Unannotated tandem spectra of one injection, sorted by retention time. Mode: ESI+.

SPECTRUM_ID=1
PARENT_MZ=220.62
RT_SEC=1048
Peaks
109.0742 6; 136.8731 10; 150.9794 13; 152.9989 26; 159.1396 5;
160.1639 7; 164.1403 4; 165.0185 19; 174.1253 4; 175.0330 54;
176.0109 19; 176.9703 9; 178.0326 15; 179.0854 13; 192.1450 7;
193.1054 100; 202.0110 44; 203.0529 90; 204.0340 7; 205.1707 5

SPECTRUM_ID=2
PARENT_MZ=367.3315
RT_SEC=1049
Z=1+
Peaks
184.1267 100; 185.2034 82; 240.9677 6; 251.1906 6; 308.1674 5;
309.0590 8; 322.2864 5; 323.1260 18; 325.2118 8; 332.2385 8;
333.0511 8; 340.1086 4; 350.0119 72; 350.9590 62; 354.3329 4

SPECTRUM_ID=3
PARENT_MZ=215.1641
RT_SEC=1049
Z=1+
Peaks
108.8947 5; 144.9756 10; 159.1170 25; 165.0827 11; 173.0647 7;
187.1148 8; 196.9437 100

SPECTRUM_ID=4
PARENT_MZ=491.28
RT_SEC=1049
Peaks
284.7637 5; 377.2184 4; 401.2066 5; 404.2532 5; 409.1182 8;
415.2910 4; 427.0786 5; 429.2222 4; 431.0486 5; 437.2032 8;
445.2274 15; 447.2783 6; 455.1453 23; 463.0755 5; 473.1003 100;
474.2712 6

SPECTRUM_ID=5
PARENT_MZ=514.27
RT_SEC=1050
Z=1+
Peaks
205.0404 6; 241.0316 52; 242.0675 6; 295.1611 100; 296.2005 33;
387.1331 6; 441.2498 28; 442.1644 13; 468.1345 7; 469.0076 8;
470.1915 7; 478.1367 9; 495.3150 12; 496.1346 44; 497.0966 22

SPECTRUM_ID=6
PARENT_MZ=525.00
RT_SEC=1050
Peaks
328.9367 7; 365.3663 5; 396.2468 7; 402.9570 4; 461.0454 12;
471.3254 6; 478.3602 6; 479.1627 6; 488.8609 31; 489.4139 11;
493.9633 5; 506.2730 41; 507.0505 100; 508.2213 9

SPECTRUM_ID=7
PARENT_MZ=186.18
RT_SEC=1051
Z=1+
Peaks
70.8806 5; 110.1157 6; 112.0005 78; 112.9744 100; 114.0069 80;
124.0141 4; 125.0727 5; 125.9795 17; 128.0604 8; 128.9838 21;
130.0274 23; 144.0355 18; 166.0818 11; 168.0919 68

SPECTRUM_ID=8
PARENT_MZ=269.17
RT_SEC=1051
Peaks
201.0901 22; 209.0706 5; 223.1109 6; 232.9999 11; 251.0637 100

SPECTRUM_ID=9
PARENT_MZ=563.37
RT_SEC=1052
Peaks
273.1831 6; 389.4224 7; 417.1817 5; 435.0676 14; 436.0341 14;
447.2515 9; 448.4748 5; 481.1376 8; 483.2104 5; 499.1962 13;
501.2240 17; 502.8143 6; 504.4569 5; 505.4366 18; 506.1295 11;
517.0439 9; 517.9669 9; 519.2486 9; 527.1028 21; 545.0817 100;
545.9086 33; 546.4442 5

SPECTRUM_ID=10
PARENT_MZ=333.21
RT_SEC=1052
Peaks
143.9805 16; 251.2865 4; 269.1404 13; 273.0537 9; 287.1470 18;
297.0997 19; 315.1056 100; 316.2528 4

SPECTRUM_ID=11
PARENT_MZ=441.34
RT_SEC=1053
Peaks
283.0806 5; 313.1872 4; 343.1224 5; 369.0204 5; 381.3156 5;
382.2278 5; 383.2655 5; 395.1358 10; 397.0555 11; 405.1101 32;
409.0942 4; 423.1747 100; 424.1378 12

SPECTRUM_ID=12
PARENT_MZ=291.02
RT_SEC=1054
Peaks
94.8571 6; 135.1582 5; 144.9972 41; 163.0421 76; 164.0221 14;
189.0171 6; 197.0300 6; 207.2191 4; 208.9944 7; 213.2551 5;
227.1939 5; 231.0591 12; 233.0553 5; 235.1878 5; 245.0299 16;
247.2123 6; 248.0730 4; 249.1526 7; 255.0233 12; 263.0903 8;
272.1208 28; 273.0445 100

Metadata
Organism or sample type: Spheciospongia vesparium
Mass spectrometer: 7T LTQ FT Ultra, Thermo Fisher Scientific
Method: reverse phase LC, positive ESI, FT-ICR
Setting: near-shore hard bottom reef
Material: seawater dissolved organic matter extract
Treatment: exhalent seawater
Data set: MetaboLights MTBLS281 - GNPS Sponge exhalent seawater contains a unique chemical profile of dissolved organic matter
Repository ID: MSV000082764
